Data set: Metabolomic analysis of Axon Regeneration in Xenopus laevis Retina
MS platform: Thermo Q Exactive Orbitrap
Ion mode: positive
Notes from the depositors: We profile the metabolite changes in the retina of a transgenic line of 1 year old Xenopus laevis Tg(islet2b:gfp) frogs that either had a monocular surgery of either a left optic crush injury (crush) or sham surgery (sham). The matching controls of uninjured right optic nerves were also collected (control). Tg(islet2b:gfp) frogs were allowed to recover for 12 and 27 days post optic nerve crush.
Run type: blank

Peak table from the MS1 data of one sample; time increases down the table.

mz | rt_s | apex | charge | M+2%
452.3938 | 891 | 6.3e4 | - | -
303.1772 | 891 | 6.1e4 | - | -
685.3915 | 891 | 6.1e4 | - | -
117.1023 | 891 | 6.0e4 | - | -
169.1333 | 891 | 6.0e4 | - | -
132.0031 | 891 | 5.8e4 | - | -
116.1435 | 891 | 5.8e4 | - | -
459.3501 | 891 | 5.6e4 | - | -
406.0560 | 891 | 5.6e4 | - | -
752.5145 | 891 | 5.5e4 | - | -
352.1931 | 891 | 5.3e4 | - | -
373.0873 | 891 | 5.0e4 | - | -
495.1628 | 891 | 5.0e4 | - | -
156.1575 | 891 | 4.9e4 | - | -
497.2350 | 891 | 4.7e4 | - | -
270.2424 | 891 | 4.6e4 | - | -
443.3335 | 891 | 4.5e4 | - | -
352.1728 | 891 | 4.5e4 | - | -
600.2207 | 891 | 4.3e4 | - | -
298.2218 | 891 | 4.3e4 | - | -
487.3595 | 891 | 4.2e4 | - | -
123.0916 | 891 | 4.0e4 | - | -
144.1381 | 891 | 4.0e4 | - | -
727.4588 | 891 | 4.0e4 | - | -
525.2873 | 891 | 3.9e4 | - | -
530.4042 | 891 | 3.8e4 | - | -
600.4672 | 891 | 3.7e4 | - | -
598.1343 | 891 | 3.6e4 | - | -
294.1117 | 891 | 3.6e4 | - | -
165.1384 | 891 | 3.1e4 | - | -
228.0071 | 891 | 3.0e4 | - | -
163.1227 | 891 | 3.0e4 | - | -
413.3229 | 891 | 3.0e4 | - | -
131.1623 | 891 | 2.9e4 | - | -
277.0770 | 897 | 8.3e5 | - | -
391.1922 | 897 | 5.9e5 | - | -
192.0614 | 897 | 4.3e5 | - | -
389.1766 | 897 | 3.7e5 | 1 | -
322.2945 | 897 | 3.4e5 | - | -
279.0834 | 897 | 5.8e5 | - | -
79.9902 | 897 | 4.7e5 | - | -
115.1231 | 897 | 1.9e5 | - | -
86.0969 | 897 | 1.3e5 | - | -
